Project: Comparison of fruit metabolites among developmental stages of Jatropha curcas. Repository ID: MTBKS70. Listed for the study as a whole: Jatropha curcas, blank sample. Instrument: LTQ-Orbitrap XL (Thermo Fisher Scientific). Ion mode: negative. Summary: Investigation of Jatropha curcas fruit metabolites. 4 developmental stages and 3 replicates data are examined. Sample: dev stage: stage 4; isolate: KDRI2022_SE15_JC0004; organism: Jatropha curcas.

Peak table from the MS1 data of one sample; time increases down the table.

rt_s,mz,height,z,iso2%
357,275.054,5.8e5,-,-
357,452.117,5.6e5,-,-
357,305.064,4.0e5,-,-
357,578.161,3.4e5,-,-
357,312.093,3.1e5,-,-
357,469.028,3.0e5,-,-
357,405.088,2.9e5,-,-
357,400.095,2.6e5,-,-
357,471.025,1.9e5,-,-
357,277.050,1.8e5,-,-
357,220.032,1.8e5,-,-
357,290.064,1.7e5,-,-
357,293.028,1.7e5,-,-
357,412.965,1.6e5,-,-
357,337.054,1.5e5,-,-
357,273.013,1.4e5,-,-
357,307.061,1.4e5,-,-
357,640.162,1.1e5,-,-
357,250.093,9.2e4,-,-
357,266.964,8.5e4,-,-
359,354.109,6.6e5,-,-
359,325.125,6.4e5,-,-
359,408.127,5.4e5,1,-
359,457.096,4.2e5,1,-
359,391.109,4.2e5,-,-
359,174.046,4.0e5,-,-
359,251.041,4.0e5,-,-
359,356.106,3.5e5,-,-
359,176.043,2.9e5,-,-
359,230.061,2.4e5,-,-
359,325.077,2.0e5,-,-
359,236.046,1.8e5,-,-
359,273.997,1.5e5,-,-
359,333.059,1.4e5,-,-
359,492.088,1.4e5,-,-
359,388.146,1.3e5,-,-
359,557.232,1.3e5,-,-
359,430.156,1.3e5,-,-
359,539.137,1.1e5,-,-
359,386.130,8.8e4,-,-
359,347.120,7.5e4,-,-
360,215.036,4.3e5,-,-
360,418.156,3.8e5,-,-
360,195.047,2.6e5,-,-
360,339.141,2.1e5,-,-
360,492.193,2.1e5,-,-
360,247.040,2.0e5,-,-
360,285.122,1.9e5,-,-
360,588.191,1.4e5,-,-
360,426.137,1.2e5,-,-
360,334.127,1.1e5,-,-
360,246.075,9.2e4,-,-
360,102.056,9.0e4,-,-
360,215.041,8.6e4,-,-
360,128.035,8.3e4,-,-
362,269.056,4.1e5,-,-
362,258.982,3.0e5,-,-
362,260.980,2.8e5,-,-
362,291.048,1.6e5,-,-
362,159.030,1.0e5,-,-
362,356.120,9.4e4,-,-
362,225.071,9.3e4,-,-
362,199.065,7.6e4,-,-
363,764.242,3.0e5,2,-
363,674.211,2.6e5,2,-
363,195.054,2.3e5,-,-
363,269.042,2.0e5,-,-
363,225.056,1.9e5,-,-
363,225.052,1.5e5,-,-
363,269.061,1.2e5,-,-
363,269.037,1.0e5,-,-
363,195.044,9.8e4,-,-
363,539.182,9.2e4,-,-
363,269.063,9.2e4,-,-
363,195.057,9.1e4,-,-
363,246.986,8.5e4,-,-
363,269.066,7.5e4,-,-
363,195.042,7.4e4,-,-
365,359.119,4.4e5,1,-
365,225.055,1.3e5,-,-
365,179.059,1.0e5,-,-
365,225.069,1.0e5,-,-
366,105.019,2.5e5,-,-
366,580.208,1.5e5,-,-
366,654.245,9.4e4,-,-
366,217.048,8.4e4,-,-
368,245.043,7.1e5,-,-
368,461.151,6.4e5,1,-
368,364.125,5.9e5,1,-
368,353.012,5.1e5,-,-
368,255.072,4.7e5,1,-
368,451.122,3.8e5,-,-
368,373.098,2.8e5,-,-
368,435.135,2.5e5,1,-
368,589.102,2.4e5,-,-
368,207.060,2.2e5,-,-
368,307.043,2.1e5,-,-
368,513.122,1.8e5,-,-
368,225.067,1.7e5,-,-
368,611.203,1.7e5,-,-
368,327.093,1.6e5,-,-
368,488.161,1.4e5,-,-
368,221.067,1.3e5,-,-
368,365.013,1.3e5,-,-
368,444.172,1.2e5,-,-
368,453.119,1.1e5,-,-
368,415.145,9.5e4,-,-
368,498.134,7.2e4,-,-
369,419.140,6.8e5,1,-
369,113.024,6.7e5,1,-
369,581.193,3.5e5,1,-
369,457.119,3.4e5,1,-
369,131.035,2.8e5,-,-
369,225.057,2.7e5,-,-
369,653.214,2.0e5,1,-
369,191.056,1.6e5,-,-
369,471.135,1.6e5,1,-
369,321.963,1.4e5,-,-
369,383.023,1.3e5,-,-
369,432.554,1.1e5,-,-
369,449.151,7.7e4,-,-
371,227.066,6.3e5,-,-
371,143.035,6.2e5,1,-
371,447.135,4.9e5,1,-
371,537.166,4.8e5,1,-
371,357.104,4.5e5,-,-
371,515.065,4.2e5,-,-
371,225.065,3.7e5,-,-
371,355.088,2.8e5,1,-
371,341.072,2.2e5,-,-
371,558.175,1.8e5,1,-
371,593.156,1.7e5,-,-
371,275.044,1.0e5,-,-
371,151.007,1.0e5,-,-
371,699.219,8.0e4,-,-
371,199.067,7.5e4,-,-
373,209.067,6.9e5,1,-
373,399.025,6.8e5,1,67
373,361.098,4.5e5,1,-
373,277.023,3.1e5,-,-
373,475.130,2.6e5,-,-
373,420.091,2.5e5,-,-
373,706.240,2.1e5,1,-
373,433.119,2.0e5,1,-
373,618.224,1.9e5,-,-
373,389.130,1.5e5,-,-
373,202.069,1.3e5,-,-
373,398.130,9.1e4,-,-
373,202.075,8.4e4,-,-
373,308.099,8.2e4,-,-
373,335.038,8.1e4,-,-
373,166.975,7.4e4,-,-
373,273.038,7.4e4,-,-
374,440.140,5.5e5,1,-
374,406.075,3.0e5,-,-
374,582.143,2.9e5,1,-
374,165.043,2.7e5,-,-
374,130.051,2.2e5,-,-
374,443.107,2.2e5,-,-
374,241.056,2.0e5,-,-
374,355.110,2.0e5,-,-
374,473.150,2.0e5,-,-
374,478.096,1.8e5,-,-
374,369.044,1.6e5,-,-
374,820.211,1.6e5,-,-
374,442.156,1.5e5,-,-
374,441.064,1.5e5,-,-
374,680.120,1.3e5,-,-
374,207.015,1.3e5,-,-
374,165.045,1.3e5,-,-
374,344.979,1.1e5,-,-
374,345.112,1.1e5,-,-
374,345.096,1.1e5,-,-
374,669.208,9.5e4,-,-
374,158.082,9.3e4,-,-
374,317.109,7.3e4,-,-
376,405.151,6.7e5,1,-
376,368.119,5.2e5,-,-
376,147.030,5.1e5,-,-
376,389.093,4.6e5,-,-
376,125.024,3.3e5,-,-
376,330.023,3.2e5,-,-
376,292.991,3.0e5,-,-
376,151.061,2.9e5,-,-
376,300.049,2.8e5,-,-
376,785.222,2.0e5,-,-
376,175.047,1.7e5,-,-
376,551.181,1.7e5,-,-
376,263.017,1.5e5,-,-
376,505.988,1.5e5,-,-
376,748.191,1.3e5,-,-
376,240.028,1.2e5,-,-
376,476.053,7.4e4,-,-
378,197.067,6.3e5,-,-
378,473.114,4.1e5,1,-
378,327.057,4.1e5,-,-
378,447.098,3.4e5,-,-
378,292.067,3.2e5,-,-
378,205.035,3.0e5,-,-
378,672.138,2.4e5,1,-
